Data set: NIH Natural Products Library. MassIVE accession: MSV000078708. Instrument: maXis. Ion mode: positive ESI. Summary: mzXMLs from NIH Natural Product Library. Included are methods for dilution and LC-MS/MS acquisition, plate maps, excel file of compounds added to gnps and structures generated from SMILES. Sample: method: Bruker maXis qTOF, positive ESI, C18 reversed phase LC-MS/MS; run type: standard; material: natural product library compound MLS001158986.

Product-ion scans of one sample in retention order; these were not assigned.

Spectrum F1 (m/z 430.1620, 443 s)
113.8887: 65.72
135.0758: 62.88
167.8987: 61.40
197.1433: 59.98
223.2830: 29.99
245.9232: 7.14
311.2816: 54.29
312.2959: 58.56
318.1671: 100.00
319.1650: 72.83
320.8298: 50.00
371.1617: 52.84
374.2331: 28.57
388.1554: 44.29
400.8642: 7.14
403.3106: 29.99
427.2867: 41.42
427.3155: 45.71
428.3475: 82.83

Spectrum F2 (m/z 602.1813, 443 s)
95.0834: 39.20
147.0873: 23.43
163.0761: 23.43
200.1475: 39.66
201.1277: 37.84
202.1323: 23.88
228.1370: 35.14
246.1498: 30.18
247.1495: 36.49
256.1348: 30.18
264.1581: 23.88
274.1440: 52.25
275.1453: 28.83
284.3291: 23.88
292.1540: 100.00
293.1587: 23.88
314.1343: 27.94
370.1978: 24.77
430.2209: 44.15
486.2812: 23.88
537.3885: 65.78
542.3419: 92.39

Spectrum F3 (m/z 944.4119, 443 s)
225.8928: 2.87
226.9510: 2.41
227.0879: 2.72
277.8856: 2.56
296.3025: 2.26
318.1622: 6.77
339.9615: 2.26
343.0436: 2.41
399.6656: 2.31
430.2902: 100.00
431.2937: 24.91
431.3610: 2.41
432.3018: 4.97
433.2940: 2.67
435.2718: 3.79
536.8110: 2.26
537.3926: 57.67
538.3936: 20.65
538.4908: 2.31
539.3976: 8.04
540.3880: 4.10
940.6404: 2.77

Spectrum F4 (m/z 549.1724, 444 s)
114.8934: 67.07
115.9604: 96.16
148.1120: 51.89
179.0352: 59.51
180.1074: 51.89
185.0880: 55.67
207.0634: 93.66
235.1329: 60.73
258.1725: 59.51
263.1172: 56.95
265.0711: 59.51
276.1663: 97.44
298.3426: 82.26
311.1152: 73.41
326.1146: 64.57
336.1850: 53.14
378.1931: 68.35
378.2037: 55.67
434.2802: 51.89
437.2090: 100.00
491.3710: 55.67
547.3885: 84.82

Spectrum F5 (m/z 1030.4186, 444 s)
220.1310: 2.97
248.1305: 5.07
261.1037: 2.60
266.1390: 11.34
267.1532: 2.51
279.0912: 2.56
400.2420: 5.99
404.1918: 3.58
405.2070: 3.11
405.2121: 3.86
456.3061: 5.53
456.5362: 2.79
495.8592: 2.60
508.1711: 2.46
513.3635: 3.67
516.2021: 3.25
516.3280: 100.00
517.3314: 37.18
518.3404: 10.50
519.3153: 4.74
521.3084: 3.39
537.3882: 3.02

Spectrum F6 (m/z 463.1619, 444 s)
128.0588: 66.68
131.0012: 73.32
147.0699: 73.32
182.0437: 11.67
239.0462: 71.68
333.1593: 71.68
351.1821: 100.00
352.1792: 46.68
364.3238: 41.68
397.2462: 53.32
405.2034: 43.32
461.3328: 60.00

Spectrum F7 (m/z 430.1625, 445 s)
109.0642: 29.52
181.0782: 22.82
190.0680: 21.47
204.9888: 24.83
217.8708: 18.11
226.9559: 22.82
293.1351: 23.48
312.2993: 31.53
318.1666: 100.00
319.1884: 24.15
320.1670: 14.76
330.2015: 20.80
362.1161: 24.15
396.1718: 15.43
427.3424: 24.83
428.3363: 24.15

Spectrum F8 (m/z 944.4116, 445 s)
182.2101: 3.51
238.8800: 4.06
265.8655: 3.37
275.8555: 3.37
309.8527: 3.92
318.1673: 9.36
346.6989: 3.44
356.2921: 3.65
357.2808: 3.58
369.2123: 3.44
394.9131: 3.44
407.6668: 3.65
416.1859: 3.44
430.1547: 3.72
430.2912: 100.00
431.2958: 33.25
432.2971: 7.29
435.2798: 4.47
537.3918: 73.14
538.3975: 24.37
539.3923: 4.54
540.3889: 6.81

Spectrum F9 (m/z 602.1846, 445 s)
228.1365: 39.35
246.1464: 58.87
247.1495: 18.91
256.1313: 22.52
274.1422: 81.05
275.1485: 21.03
292.1532: 22.82
293.1548: 19.82
303.2063: 18.31
310.1694: 19.52
389.2108: 27.63
404.2183: 18.31
409.2731: 21.63
422.3026: 18.91
430.2151: 40.53
482.3167: 34.83
490.2473: 20.72
517.3708: 24.63
537.3979: 100.00
538.3992: 32.74
542.3457: 42.94
543.3483: 30.62

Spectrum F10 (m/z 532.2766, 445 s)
136.0745: 23.75
139.0742: 31.88
142.9525: 24.38
143.0130: 100.00
144.0205: 29.37
145.0154: 25.00
162.0247: 20.63
177.0249: 21.25
197.0873: 24.38
198.9722: 25.00
245.9855: 35.01
253.1382: 24.38
260.7982: 21.25
268.1518: 26.25
340.1963: 28.76
349.0003: 21.88
352.1973: 25.63
389.2186: 26.25
474.3329: 28.76
486.3280: 23.12
496.8281: 31.25
529.4045: 22.50

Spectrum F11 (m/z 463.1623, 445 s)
134.0921: 100.00
138.9334: 76.46
150.0512: 82.37
194.0924: 56.88
215.1093: 66.65
223.2026: 92.14
263.1659: 88.23
305.1695: 60.79
324.9675: 92.14
329.7821: 92.14
333.1447: 72.56
336.3309: 47.07
351.1862: 78.42
460.3415: 76.46
460.6532: 33.33
461.2215: 25.49
461.2942: 92.14

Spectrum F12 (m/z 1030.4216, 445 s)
116.0504: 9.93
210.0862: 9.69
220.1091: 13.48
231.1306: 10.17
248.1221: 13.00
301.0767: 9.45
316.1837: 11.82
326.9438: 11.82
336.6960: 9.45
344.1935: 16.78
400.2427: 11.82
404.1939: 12.52
430.2900: 11.11
456.3129: 17.97
457.3178: 11.11
489.8676: 9.45
513.3571: 11.35
516.3243: 100.00
517.3363: 47.05
537.3969: 17.02
538.3937: 17.02
998.0319: 10.17

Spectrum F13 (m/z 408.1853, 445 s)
105.0753: 32.47
115.0577: 17.09
121.0975: 35.03
148.1088: 100.00
162.9354: 34.18
167.9038: 35.03
170.9946: 24.78
176.1099: 40.16
184.8900: 32.47
194.1145: 25.63
222.1159: 37.60
224.9067: 15.38
250.1703: 23.93
271.0635: 39.31
315.1795: 10.25
326.3287: 34.18
335.2258: 40.16
371.1591: 20.51
405.1472: 26.49
406.0330: 8.54

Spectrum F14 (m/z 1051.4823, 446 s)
537.3953: 100.00
538.3973: 37.06
539.3960: 11.86

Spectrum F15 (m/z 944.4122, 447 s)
158.9660: 13.78
232.1849: 16.03
247.9686: 15.71
252.1260: 18.59
295.8882: 14.43
347.7523: 14.75
372.1838: 17.63
374.1638: 13.15
388.3633: 13.15
399.2083: 14.75
399.3236: 13.46
406.8236: 15.71
429.1194: 14.75
430.2930: 100.00
431.2981: 42.31
433.2274: 14.10
506.3199: 17.63
537.2078: 15.06
537.3886: 58.64
538.3974: 39.11
539.3987: 23.07
780.5173: 14.43

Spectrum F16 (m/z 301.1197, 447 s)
184.8931: 35.72
212.2321: 100.00
261.2034: 28.56
284.1345: 26.78

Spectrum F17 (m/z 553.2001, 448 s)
143.0882: 56.84
172.0790: 47.36
172.1104: 51.56
174.1031: 41.06
182.8905: 42.11
185.1341: 47.36
192.0598: 48.41
217.1194: 39.99
276.1565: 43.16
281.2500: 52.64
289.0807: 39.99
304.1617: 53.66
314.0746: 43.16
353.2632: 48.41
378.2248: 41.06
392.2401: 82.13
419.3061: 41.06
434.2802: 44.21
504.0251: 54.74
550.6269: 58.94
551.3297: 51.56
551.6332: 100.00

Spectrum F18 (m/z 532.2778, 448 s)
104.9998: 20.12
117.0194: 20.12
128.9545: 20.12
133.0364: 23.07
143.0158: 100.00
144.0230: 38.45
145.0135: 24.85
161.0307: 24.85
195.9853: 18.93
235.9942: 18.35
255.2389: 18.35
271.1488: 21.30
302.2036: 23.07
369.2085: 34.33
385.1638: 38.45
385.3647: 23.67
488.3228: 45.56
496.3335: 27.81
515.3344: 19.53
518.3206: 30.18
529.1013: 37.28
529.3796: 36.08

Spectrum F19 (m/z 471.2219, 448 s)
116.0573: 100.00
145.8944: 63.14
149.1360: 68.40
172.0608: 36.83
172.1208: 73.66
173.0280: 33.32
267.9564: 24.56
288.2050: 80.69
299.2802: 57.89
306.1259: 63.14
312.0463: 87.71
318.3392: 8.77
321.8644: 33.32
323.1082: 56.12
326.7820: 54.40
330.1293: 8.77
367.3616: 50.86
377.2075: 68.40
415.2567: 42.09
433.5256: 45.60
468.5338: 49.12
469.3829: 57.89

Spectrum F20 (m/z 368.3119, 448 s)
123.1209: 86.75
140.8496: 41.49
151.0672: 26.41
156.9353: 56.60
163.0219: 100.00
186.1483: 43.37
224.2685: 9.43
271.9130: 9.43
277.0171: 16.98
339.7707: 100.00
358.9305: 22.63
366.4009: 67.90

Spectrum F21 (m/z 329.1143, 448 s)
104.9489: 42.60
108.9229: 39.82
116.9333: 43.53
130.9784: 35.18
146.9396: 40.75
153.0181: 37.96
158.9864: 57.42
162.9351: 100.00
164.9263: 87.94
179.0326: 37.96
180.9447: 79.64
188.9912: 37.04
192.9407: 53.71
202.1658: 36.11
202.9674: 44.43
218.9975: 36.11
220.9817: 45.36
221.9793: 36.11
222.9887: 42.60
240.2570: 40.75
251.1599: 39.82
275.0430: 51.86

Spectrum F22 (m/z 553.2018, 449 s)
156.0736: 43.41
159.8230: 45.29
161.0987: 44.34
172.9886: 41.50
173.0960: 42.46
187.1024: 42.46
190.1310: 41.50
205.0795: 100.00
217.1372: 41.50
235.1426: 38.67
247.0885: 40.58
248.9158: 38.67
289.2463: 43.41
298.3564: 45.29
301.2181: 41.50
313.3728: 47.17
322.1529: 43.41
323.1652: 44.34
550.3715: 60.40
550.6115: 56.59
551.3560: 57.57
551.6380: 44.34

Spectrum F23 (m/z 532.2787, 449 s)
104.9997: 25.42
123.1120: 25.42
137.0956: 17.68
142.9048: 19.89
143.0152: 100.00
161.0229: 23.21
177.1652: 24.30
186.0965: 23.75
223.0895: 21.55
249.2487: 27.08
352.8141: 20.45
385.1709: 21.00
422.0161: 11.60
453.7462: 8.29
457.3569: 22.09
482.1015: 22.09
492.3947: 19.34
527.2940: 13.26
529.3206: 27.08
529.3708: 41.43
530.3787: 45.85
530.5301: 21.00

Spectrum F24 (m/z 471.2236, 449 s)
116.0589: 72.03
137.0956: 66.17
162.9430: 51.44
172.1162: 100.00
184.8821: 73.51
187.0752: 52.93
205.0937: 76.44
210.0615: 7.35
244.8349: 22.05
253.1095: 60.27
280.0361: 67.61
318.7758: 58.78
343.1465: 29.39
376.7357: 54.41
439.1335: 67.61
444.0854: 57.34
460.1490: 47.03
469.3868: 54.41

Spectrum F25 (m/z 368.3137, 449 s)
120.1205: 8.33
225.1424: 74.97
256.2826: 70.01
264.2517: 41.67
280.1127: 83.33
282.2620: 31.66
285.3231: 100.00
297.8185: 63.32
323.0435: 53.34
324.3255: 74.97
325.3226: 68.34

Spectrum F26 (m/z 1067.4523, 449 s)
189.9307: 12.01
225.7909: 9.80
226.9557: 9.31
303.1764: 15.20
313.1896: 9.56
329.2653: 9.31
465.7674: 11.27
518.1162: 13.48
537.3986: 20.84
538.3871: 9.31
549.3938: 9.31
550.3644: 12.99
551.9205: 14.22
552.3768: 12.26
552.4274: 11.27
553.3666: 100.00
553.4598: 10.54
554.3686: 29.17
555.3729: 32.59
556.3782: 17.41
557.5315: 13.23
558.3784: 12.26

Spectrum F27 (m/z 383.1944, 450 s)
107.9363: 63.47
136.0559: 46.14
160.1150: 78.81
215.0800: 100.00
354.2773: 50.00
379.8945: 51.91

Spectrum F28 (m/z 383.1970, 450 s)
95.0853: 74.04
97.0692: 61.11
123.1120: 62.95
165.1557: 53.70
167.1207: 9.26
169.0301: 100.00
282.3122: 88.86
320.7904: 9.26
367.2088: 27.77
372.1183: 74.04
381.6617: 29.64

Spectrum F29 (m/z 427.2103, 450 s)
148.9949: 76.32
175.8537: 67.25
188.1029: 67.25
205.8012: 61.81
215.9888: 59.97
240.9546: 29.09
248.1848: 32.72
284.1343: 70.91
311.2925: 89.06
386.7018: 30.90
387.0698: 29.09
405.1951: 100.00
425.2935: 76.32
425.4884: 47.27

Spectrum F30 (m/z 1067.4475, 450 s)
149.0970: 12.33
158.9687: 12.60
216.9170: 11.51
261.2419: 14.53
266.9342: 12.60
314.1661: 12.05
317.0690: 14.25
322.1393: 12.88
351.9549: 12.33
352.8985: 10.41
372.8865: 13.43
402.9787: 10.96
504.5074: 12.60
537.3852: 25.76
548.4101: 11.78
551.3957: 23.84
552.3602: 11.51
553.2841: 12.60
553.3668: 100.00
554.3729: 21.37
555.3661: 37.82
556.3699: 16.99
